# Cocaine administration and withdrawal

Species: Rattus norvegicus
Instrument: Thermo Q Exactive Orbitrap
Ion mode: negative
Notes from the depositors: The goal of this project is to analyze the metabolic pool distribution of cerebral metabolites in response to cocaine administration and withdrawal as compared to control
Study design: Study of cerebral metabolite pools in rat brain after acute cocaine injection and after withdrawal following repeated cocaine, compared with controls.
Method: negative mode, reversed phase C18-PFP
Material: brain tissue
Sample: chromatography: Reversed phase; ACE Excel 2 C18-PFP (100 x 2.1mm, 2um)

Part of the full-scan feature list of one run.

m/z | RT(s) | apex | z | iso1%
326.2 | 327 | 4.8e4 | - | -
281.3 | 328 | 9.4e7 | 1 | 19
562.9 | 328 | 1.2e7 | 1 | 36
561.9 | 328 | 2.0e6 | - | -
326.9 | 328 | 1.7e5 | - | -
585.5 | 328 | 1.6e5 | - | -
365.1 | 328 | 9.7e4 | 1 | 25
379.0 | 328 | 8.4e4 | 1 | 16
861.7 | 328 | 6.8e4 | - | -
627.1 | 328 | 6.4e4 | - | -
910.9 | 328 | 6.3e4 | - | -
920.8 | 328 | 5.4e4 | 1 | 33
901.2 | 328 | 5.2e4 | - | -
835.0 | 328 | 4.4e4 | - | -
613.3 | 328 | 1.5e5 | 1 | 37
660.1 | 328 | 6.3e4 | - | -
718.5 | 328 | 4.7e4 | - | -
613.8 | 328 | 3.7e4 | - | -
640.3 | 329 | 2.0e5 | 1 | 44
552.0 | 329 | 1.1e5 | - | -
551.3 | 329 | 1.1e5 | - | -
403.3 | 329 | 5.7e4 | 1 | 42
789.4 | 329 | 4.3e4 | - | -
804.5 | 329 | 3.8e4 | - | -
715.6 | 329 | 3.8e4 | - | -
269.3 | 329 | 3.7e6 | 1 | 16
331.3 | 329 | 2.4e6 | 1 | 27
878.6 | 329 | 1.2e5 | - | -
667.6 | 329 | 3.7e4 | - | -
248.2 | 329 | 1.7e5 | 1 | 21
833.6 | 329 | 1.1e5 | 1 | 71
877.0 | 329 | 4.4e4 | - | -
302.6 | 330 | 4.6e4 | - | -
205.2 | 330 | 9.5e5 | 1 | 15
319.4 | 330 | 5.5e4 | 1 | 28
450.3 | 331 | 2.0e5 | 1 | 19
307.3 | 331 | 7.3e5 | 1 | 22
476.3 | 331 | 8.0e4 | - | -
357.3 | 332 | 6.6e4 | 1 | 39
508.5 | 332 | 5.9e4 | - | -
295.3 | 333 | 4.8e5 | 1 | 22
500.3 | 333 | 1.6e5 | 1 | 26
560.6 | 334 | 3.8e4 | 1 | 53
476.3 | 334 | 4.6e5 | 1 | 28
650.4 | 334 | 4.5e4 | 1 | 67
318.5 | 335 | 2.1e7 | 1 | 17
317.7 | 335 | 5.5e6 | - | -
316.7 | 335 | 7.6e5 | - | -
637.6 | 335 | 5.4e5 | 1 | 40
636.8 | 335 | 2.7e5 | - | -
315.6 | 335 | 6.8e4 | - | -
364.2 | 335 | 6.4e4 | 1 | 23
736.5 | 335 | 6.0e4 | 1 | 53
645.6 | 335 | 5.3e4 | - | -
773.7 | 335 | 4.3e4 | - | -
416.3 | 335 | 4.0e4 | - | -
956.2 | 335 | 3.6e4 | 1 | 54
353.3 | 335 | 5.8e4 | 1 | 37
602.0 | 335 | 2.4e5 | 1 | 36
615.9 | 335 | 1.1e5 | 1 | 28
903.7 | 335 | 3.6e4 | - | -
283.3 | 336 | 2.1e7 | 1 | 19
567.9 | 336 | 2.4e5 | 1 | 19
635.5 | 336 | 8.6e4 | - | -
328.9 | 336 | 5.1e4 | - | -
565.7 | 337 | 6.4e4 | - | -
821.1 | 337 | 3.7e4 | 1 | 84
309.3 | 338 | 7.1e5 | 1 | 23
688.5 | 338 | 5.9e4 | 1 | 66
820.1 | 338 | 5.3e4 | - | -
363.2 | 339 | 3.9e4 | - | -
478.3 | 339 | 1.6e5 | 1 | 26
554.1 | 340 | 7.2e4 | 1 | 27
796.1 | 340 | 5.7e4 | 1 | 57
297.3 | 340 | 8.5e4 | - | -
452.3 | 340 | 8.1e4 | 1 | 21
568.0 | 340 | 5.5e4 | 1 | 31
346.4 | 341 | 8.2e4 | - | -
299.4 | 343 | 3.9e4 | - | -
478.4 | 343 | 9.2e5 | 1 | 27
297.3 | 343 | 1.0e5 | 1 | 20
956.9 | 343 | 5.7e4 | - | -
583.9 | 343 | 3.7e4 | - | -
695.4 | 343 | 3.7e4 | 1 | 42
618.0 | 344 | 5.6e4 | 1 | 42
561.7 | 344 | 4.8e4 | 1 | 52
604.0 | 344 | 7.4e4 | 1 | 43
594.0 | 346 | 1.0e5 | 1 | 31
580.1 | 346 | 1.2e5 | 1 | 29
459.4 | 346 | 4.2e4 | - | -
389.2 | 347 | 2.6e5 | 1 | 22
301.3 | 347 | 1.1e5 | 1 | 25
564.5 | 348 | 1.6e5 | 1 | 47
904.5 | 348 | 8.2e4 | 1 | 54
759.6 | 348 | 6.6e4 | - | -
445.4 | 349 | 1.9e5 | 1 | 40
394.9 | 349 | 6.5e4 | - | -
351.4 | 349 | 5.6e4 | - | -
350.6 | 349 | 5.3e4 | - | -
277.2 | 349 | 2.8e5 | 1 | 22
365.2 | 349 | 7.8e4 | 1 | 26
259.3 | 349 | 7.8e4 | 1 | 18
394.6 | 349 | 7.1e4 | - | -
831.6 | 349 | 5.8e4 | - | -
891.3 | 349 | 4.3e4 | - | -
874.6 | 350 | 4.2e4 | - | -
345.3 | 350 | 3.0e5 | - | -
760.6 | 350 | 3.8e4 | - | -
311.3 | 352 | 4.5e5 | 1 | 23
890.3 | 352 | 4.8e4 | - | -
253.2 | 353 | 2.6e5 | 1 | 17
326.9 | 353 | 6.3e4 | 1 | 20
370.7 | 354 | 4.2e4 | - | -
415.2 | 355 | 4.8e4 | 1 | 27
556.2 | 355 | 3.7e4 | 1 | 22
764.7 | 356 | 4.5e4 | 1 | 39
480.4 | 356 | 3.7e5 | 1 | 39
367.4 | 356 | 6.8e4 | - | -
742.6 | 357 | 1.1e5 | 1 | 48
420.5 | 357 | 5.7e4 | 1 | 31
653.3 | 357 | 4.5e4 | - | -
659.6 | 358 | 5.3e5 | 1 | 43
303.3 | 358 | 2.9e5 | 1 | 23
391.2 | 358 | 2.8e5 | 1 | 24
285.3 | 358 | 1.9e5 | 1 | 22
377.0 | 358 | 8.1e4 | 1 | 23
409.1 | 358 | 5.3e4 | - | -
420.9 | 358 | 4.7e4 | 1 | 38
317.3 | 358 | 4.0e4 | 1 | 32
764.4 | 359 | 3.7e4 | - | -
582.1 | 360 | 1.4e5 | 1 | 26
596.0 | 360 | 1.3e5 | 1 | 25
352.9 | 360 | 1.5e5 | 1 | 24
396.8 | 360 | 1.3e5 | 1 | 32
279.2 | 361 | 6.7e5 | 1 | 19
352.3 | 361 | 4.2e4 | - | -
395.6 | 361 | 3.7e4 | - | -
282.3 | 362 | 5.6e4 | - | -
659.0 | 362 | 9.8e4 | - | -
807.3 | 363 | 4.4e4 | - | -
417.3 | 364 | 6.6e4 | 1 | 34
281.3 | 365 | 2.3e5 | - | -
716.6 | 366 | 2.0e5 | - | -
409.4 | 367 | 1.5e5 | 1 | 31
537.6 | 368 | 1.2e5 | - | -
936.2 | 368 | 5.3e4 | 1 | 34
925.2 | 369 | 1.2e5 | 1 | 34
800.1 | 369 | 8.1e4 | 1 | 52
662.8 | 369 | 7.0e4 | 1 | 53
536.5 | 370 | 2.9e5 | - | -
717.5 | 370 | 1.1e5 | - | -
715.8 | 370 | 8.3e4 | - | -
806.2 | 371 | 6.8e4 | - | -
864.7 | 371 | 4.2e4 | - | -
821.2 | 372 | 4.7e4 | - | -
873.5 | 373 | 6.7e4 | 1 | 57
875.6 | 373 | 3.7e4 | - | -
872.2 | 373 | 6.3e4 | - | -
856.3 | 373 | 4.0e4 | 1 | 80
400.9 | 376 | 5.7e4 | 1 | 5
